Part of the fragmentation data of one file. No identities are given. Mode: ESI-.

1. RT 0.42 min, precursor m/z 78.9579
```
63.961, 1
78.958, 100
```

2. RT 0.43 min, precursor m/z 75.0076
```
57.992, 2
72.992, 5
75.007, 100
```

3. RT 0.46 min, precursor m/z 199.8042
```
59.013, 24
78.958, 19
114.951, 5
116.927, 5
125.871, 9
126.880, 5
156.893, 7
156.960, 14
158.948, 8
162.837, 100
163.839, 5
164.834, 89
199.804, 72
```

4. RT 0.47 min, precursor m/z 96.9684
```
78.958, 100
96.968, 20
```

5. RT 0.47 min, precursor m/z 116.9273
```
73.028, 1
74.024, 1
99.925, 14
100.924, 1
116.927, 100
```

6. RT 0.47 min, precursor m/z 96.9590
```
78.958, 100
96.959, 66
```

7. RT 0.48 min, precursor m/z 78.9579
```
63.961, 1
78.958, 100
```

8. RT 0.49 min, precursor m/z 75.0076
```
57.992, 1
72.992, 6
75.007, 100
```

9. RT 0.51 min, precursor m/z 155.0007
```
59.013, 100
72.992, 5
78.958, 23
83.049, 4
96.959, 10
96.968, 36
111.044, 5
111.080, 5
112.039, 5
136.917, 4
```

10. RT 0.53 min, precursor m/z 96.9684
```
78.958, 100
96.968, 20
```

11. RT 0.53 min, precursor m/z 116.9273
```
73.029, 1
74.024, 1
99.925, 13
100.924, 1
116.927, 100
```

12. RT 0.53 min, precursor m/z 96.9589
```
78.958, 100
96.959, 66
```

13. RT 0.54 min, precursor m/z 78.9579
```
63.961, 1
78.958, 100
```

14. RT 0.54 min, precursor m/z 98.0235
```
78.958, 100
98.023, 9
```

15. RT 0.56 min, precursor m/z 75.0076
```
57.992, 2
72.992, 6
75.007, 100
```

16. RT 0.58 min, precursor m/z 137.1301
```
59.013, 3
93.034, 37
94.029, 5
94.036, 2
108.021, 25
109.028, 6
110.023, 2
137.130, 100
```

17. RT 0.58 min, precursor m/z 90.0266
```
59.013, 22
59.984, 12
71.013, 30
72.992, 8
87.007, 25
90.027, 100
```

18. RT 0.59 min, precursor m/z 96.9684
```
78.958, 100
96.968, 19
```

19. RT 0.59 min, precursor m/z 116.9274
```
73.029, 1
74.023, 1
99.925, 14
100.925, 1
116.927, 100
```

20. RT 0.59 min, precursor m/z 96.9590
```
78.958, 100
96.959, 70
```

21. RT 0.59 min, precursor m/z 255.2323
```
255.166, 1
255.232, 100
255.293, 1
```

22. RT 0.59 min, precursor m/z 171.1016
```
59.013, 2
61.987, 1
72.992, 1
89.023, 21
99.081, 1
109.065, 1
125.095, 2
127.076, 1
127.111, 6
129.003, 1
153.092, 2
171.103, 100
```

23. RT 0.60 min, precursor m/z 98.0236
```
78.958, 100
98.023, 12
```

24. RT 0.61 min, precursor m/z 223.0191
```
59.013, 100
141.015, 26
```

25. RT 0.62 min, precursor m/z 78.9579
```
63.961, 3
78.958, 100
```

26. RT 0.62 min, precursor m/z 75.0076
```
57.992, 2
72.992, 6
75.007, 100
```

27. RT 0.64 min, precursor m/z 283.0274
```
59.013, 100
78.958, 60
118.968, 14
157.034, 6
200.956, 31
201.026, 39
```

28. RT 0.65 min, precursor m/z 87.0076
```
59.013, 6
71.013, 1
72.992, 2
74.985, 1
87.007, 100
```

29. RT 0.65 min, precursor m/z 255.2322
```
255.166, 1
255.232, 100
255.298, 1
```

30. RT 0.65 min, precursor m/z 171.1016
```
59.013, 2
89.023, 52
125.095, 3
127.111, 7
171.103, 100
```

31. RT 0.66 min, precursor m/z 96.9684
```
78.958, 100
96.968, 18
```

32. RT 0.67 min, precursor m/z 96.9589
```
78.958, 9
79.956, 3
96.959, 100
```

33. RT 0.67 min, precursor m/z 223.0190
```
59.013, 100
141.015, 24
```

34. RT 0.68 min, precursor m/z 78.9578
```
78.958, 100
```

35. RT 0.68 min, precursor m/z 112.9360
```
57.034, 1
68.994, 5
79.956, 11
85.028, 3
112.936, 100
```

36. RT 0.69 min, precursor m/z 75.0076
```
57.992, 2
72.992, 5
75.007, 100
```

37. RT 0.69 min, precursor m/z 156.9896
```
59.013, 12
78.958, 35
96.968, 100
```

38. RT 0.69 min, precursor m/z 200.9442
```
59.013, 96
78.958, 100
118.941, 18
200.946, 6
```

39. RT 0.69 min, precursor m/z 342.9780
```
78.958, 40
200.955, 7
260.892, 100
324.886, 5
```

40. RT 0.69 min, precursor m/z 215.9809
```
78.958, 47
96.968, 100
198.916, 5
```

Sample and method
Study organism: Rattus norvegicus
Acquired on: Thermo Q Exactive HF-X Orbitrap
Sample: method: negative ion mode, reversed phase HSS T3; material: Rat H9C2 cell line; chromatography: Reversed phase; ACQUITY UPLC HSS T3 (100 x 2.1mm,1.8um)
Project: The metabolic effects of succinylation and desuccinylation of HADHB at lysine 292
